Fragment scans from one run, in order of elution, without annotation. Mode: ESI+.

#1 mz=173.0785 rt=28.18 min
* 95.0857  15
* 109.1013  11
* 123.0805  3
* 173.0786  100

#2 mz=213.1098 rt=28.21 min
* 55.9856  7
* 83.9421  10
* 93.0712  11
* 213.1098  100

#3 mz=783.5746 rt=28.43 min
* 55.0003  5
* 67.0822  5
* 206.9447  6
* 301.1420  6
* 393.2975  100
* 413.2661  38
* 422.2968  6
* 743.5560  7

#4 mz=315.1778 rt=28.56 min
* 80.9996  4
* 98.8967  4
* 196.9354  4
* 307.2464  4
* 315.1779  100

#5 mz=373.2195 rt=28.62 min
* 51.9345  3
* 51.9994  3
* 52.0252  4
* 54.0329  3
* 56.9361  3
* 70.8977  4
* 71.9574  4
* 159.0885  4
* 373.2195  100

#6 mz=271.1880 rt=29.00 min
* 65.8825  2
* 120.9078  2
* 171.0628  3
* 271.1881  100

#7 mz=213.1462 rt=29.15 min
* 68.0025  3
* 84.0087  3
* 118.8758  3
* 171.8006  4
* 213.1463  100

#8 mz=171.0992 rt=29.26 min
* 69.0700  6
* 79.9962  6
* 83.0855  10
* 93.0700  6
* 97.0649  6
* 107.0856  7
* 111.0445  7
* 153.0914  11
* 171.0993  100

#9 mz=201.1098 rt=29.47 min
* 81.0700  9
* 95.0855  5
* 123.1168  16
* 169.0860  5
* 201.1104  100

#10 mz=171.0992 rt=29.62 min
* 69.0700  9
* 83.0856  8
* 89.0711  7
* 107.0857  5
* 111.0440  5
* 111.0804  7
* 125.0963  13
* 153.0912  10
* 153.1274  8
* 171.0993  100

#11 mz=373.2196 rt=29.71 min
* 110.1358  5
* 121.0328  5
* 161.0583  5
* 254.0844  5
* 255.2322  5
* 355.1022  5
* 355.8788  5
* 373.2196  100

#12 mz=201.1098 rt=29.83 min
* 81.0700  11
* 95.0855  6
* 123.0804  8
* 123.1168  21
* 142.0425  6
* 143.0499  6
* 151.0756  9
* 169.0858  8
* 169.1223  7
* 201.1103  100

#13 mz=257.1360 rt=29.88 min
* 60.9704  5
* 65.0545  6
* 68.0438  6
* 68.9347  6
* 71.0538  5
* 114.8819  7
* 165.0446  7
* 168.2137  6
* 219.2181  17
* 257.1363  100

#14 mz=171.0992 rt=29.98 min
* 69.0700  9
* 73.9412  6
* 83.0855  8
* 97.0650  7
* 103.9364  5
* 107.0857  8
* 111.0808  10
* 153.0912  8
* 154.0865  10
* 171.0992  100

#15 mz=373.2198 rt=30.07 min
* 96.0146  4
* 104.9719  4
* 147.0536  4
* 166.8779  5
* 373.2201  100

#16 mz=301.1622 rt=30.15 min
* 74.1037  5
* 255.1565  9
* 272.0172  5
* 301.1624  100

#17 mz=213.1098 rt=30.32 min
* 117.0646  8
* 133.9796  9
* 153.0905  10
* 195.1374  11
* 213.1100  100

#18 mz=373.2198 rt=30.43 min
* 58.0420  4
* 75.0646  3
* 130.0567  4
* 150.0084  3
* 175.9451  4
* 217.2432  15
* 304.1597  4
* 330.1869  3
* 373.2194  100

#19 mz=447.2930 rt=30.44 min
* 94.9024  4
* 149.0235  11
* 159.2025  5
* 217.9848  16
* 295.8932  5
* 447.2927  100

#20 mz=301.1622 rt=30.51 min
* 103.0624  6
* 117.9312  6
* 125.1331  7
* 131.9505  7
* 216.0535  7
* 248.2342  7
* 278.1543  6
* 286.0469  7
* 297.2651  7
* 301.1625  100

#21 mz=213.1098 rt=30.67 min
* 80.0015  8
* 128.0466  9
* 191.9871  8
* 213.1098  100

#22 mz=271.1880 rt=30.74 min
* 57.0703  2
* 103.0756  2
* 117.0914  2
* 171.0632  3
* 203.9665  2
* 271.1884  100

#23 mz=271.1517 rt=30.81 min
* 76.8892  6
* 103.0488  7
* 170.0049  9
* 171.1375  7
* 271.1523  100

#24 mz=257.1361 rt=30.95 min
* 56.0748  5
* 107.9056  4
* 132.9682  5
* 211.7854  6
* 219.1303  15
* 225.0315  5
* 225.1508  5
* 257.1363  100

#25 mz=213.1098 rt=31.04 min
* 122.8469  7
* 204.8776  9
* 213.1102  100

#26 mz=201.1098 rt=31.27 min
* 67.0545  6
* 71.9188  5
* 115.0675  4
* 123.0738  4
* 123.0803  6
* 123.1170  12
* 133.1016  5
* 141.9289  5
* 156.8921  7
* 201.1103  100

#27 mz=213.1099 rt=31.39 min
* 87.0511  6
* 90.0553  6
* 112.0708  6
* 123.9478  6
* 203.0503  7
* 213.1102  100

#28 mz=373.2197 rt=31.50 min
* 61.9330  4
* 65.0362  3
* 215.2178  4
* 215.9040  8
* 215.9165  17
* 275.2135  4
* 373.2195  100

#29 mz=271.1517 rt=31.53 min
* 58.0497  5
* 104.9783  5
* 135.1678  5
* 271.1523  100

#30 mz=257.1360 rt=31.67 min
* 75.0394  5
* 150.1434  6
* 219.1326  11
* 257.1365  100

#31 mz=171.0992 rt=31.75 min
* 53.9042  5
* 65.0670  6
* 83.0855  12
* 93.0700  6
* 97.0650  8
* 109.9407  5
* 111.0441  7
* 111.0808  9
* 125.0960  12
* 171.0993  100

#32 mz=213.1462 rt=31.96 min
* 74.9135  4
* 74.9501  3
* 83.8693  4
* 103.0703  4
* 149.9965  4
* 152.8079  5
* 213.1463  100

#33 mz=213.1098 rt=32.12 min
* 84.0944  8
* 103.8885  8
* 130.8795  8
* 135.9943  8
* 208.7781  7
* 213.1100  100

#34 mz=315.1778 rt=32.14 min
* 53.9199  3
* 63.9575  4
* 92.9267  3
* 315.1779  100

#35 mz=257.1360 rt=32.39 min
* 53.0419  4
* 96.0831  5
* 158.1363  5
* 162.9006  5
* 220.0678  10
* 257.1362  100

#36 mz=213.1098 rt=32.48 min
* 54.0632  6
* 62.0303  5
* 67.8886  5
* 73.0118  5
* 213.1100  100

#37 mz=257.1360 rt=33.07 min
* 67.9553  5
* 219.8494  10
* 257.1362  100

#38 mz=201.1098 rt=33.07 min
* 81.0699  6
* 112.9359  6
* 118.9239  5
* 123.1168  13
* 131.9926  6
* 133.1012  9
* 135.0079  5
* 151.0756  8
* 201.1105  100

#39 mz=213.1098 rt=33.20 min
* 75.1077  6
* 82.9054  5
* 130.9366  8
* 140.8783  6
* 213.1101  100

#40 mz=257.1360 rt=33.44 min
* 71.9459  6
* 75.9992  6
* 133.1477  7
* 155.0681  6
* 168.1613  8
* 221.7876  8
* 257.1360  100

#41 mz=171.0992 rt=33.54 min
* 62.0290  5
* 69.0700  7
* 83.0855  9
* 89.0709  5
* 101.1212  5
* 107.0855  6
* 111.0807  6
* 130.9755  5
* 135.1169  6
* 171.0992  100

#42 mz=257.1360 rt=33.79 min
* 71.0143  5
* 125.0447  4
* 188.9340  4
* 216.7749  5
* 220.0624  9
* 240.9285  5
* 257.1362  100

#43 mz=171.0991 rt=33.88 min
* 69.0700  10
* 83.0855  6
* 89.0710  7
* 93.0699  6
* 111.0806  7
* 125.0960  9
* 135.1168  9
* 153.0912  8
* 153.1274  5
* 171.0993  100

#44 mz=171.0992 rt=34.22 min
* 69.0701  9
* 83.0857  10
* 89.0711  10
* 101.9509  5
* 111.0806  9
* 125.0963  6
* 153.0914  10
* 154.0864  10
* 156.1093  5
* 171.0993  100

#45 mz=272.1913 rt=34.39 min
* 203.1022  6
* 215.9200  36
* 272.1911  100

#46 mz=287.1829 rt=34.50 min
* 52.9192  5
* 65.9229  7
* 70.0255  7
* 111.1169  14
* 126.8763  7
* 166.9780  6
* 168.9163  7
* 216.1050  6
* 236.0165  8
* 287.1833  100

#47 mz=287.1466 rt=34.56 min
* 51.0036  8
* 69.0699  14
* 111.1167  17
* 140.8236  9
* 144.1121  9
* 194.0419  10
* 227.9739  9
* 287.1467  100

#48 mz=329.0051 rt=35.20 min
* 93.0692  5
* 98.9842  100
* 116.9950  8
* 174.9920  30
* 176.9889  14
* 219.0639  10
* 219.0755  8
* 252.9982  6
* 274.8338  5
* 319.3815  5

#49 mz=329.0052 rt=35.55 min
* 98.9843  100
* 116.9949  5
* 156.1410  4
* 174.9922  30
* 176.9898  18
* 182.9091  4
* 193.2379  4
* 220.9821  6
* 251.0005  4
* 252.9978  5

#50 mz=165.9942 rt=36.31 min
* 59.0495  5
* 73.0649  11
* 87.0443  4
* 101.9516  5
* 119.9623  19
* 122.0193  5
* 137.9730  6
* 142.9783  100
* 156.9576  25
* 160.9888  22

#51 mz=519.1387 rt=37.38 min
* 91.0573  18
* 167.0557  45
* 218.9928  11
* 219.0031  9
* 239.0946  8
* 281.0514  14
* 299.0619  100
* 344.0919  8
* 344.9756  26
* 415.0361  9

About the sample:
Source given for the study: environmental samples
Material: algae extract 45% in marine DOM
Extract: PPL solid-phase extraction
Method: laboratory 24
Study: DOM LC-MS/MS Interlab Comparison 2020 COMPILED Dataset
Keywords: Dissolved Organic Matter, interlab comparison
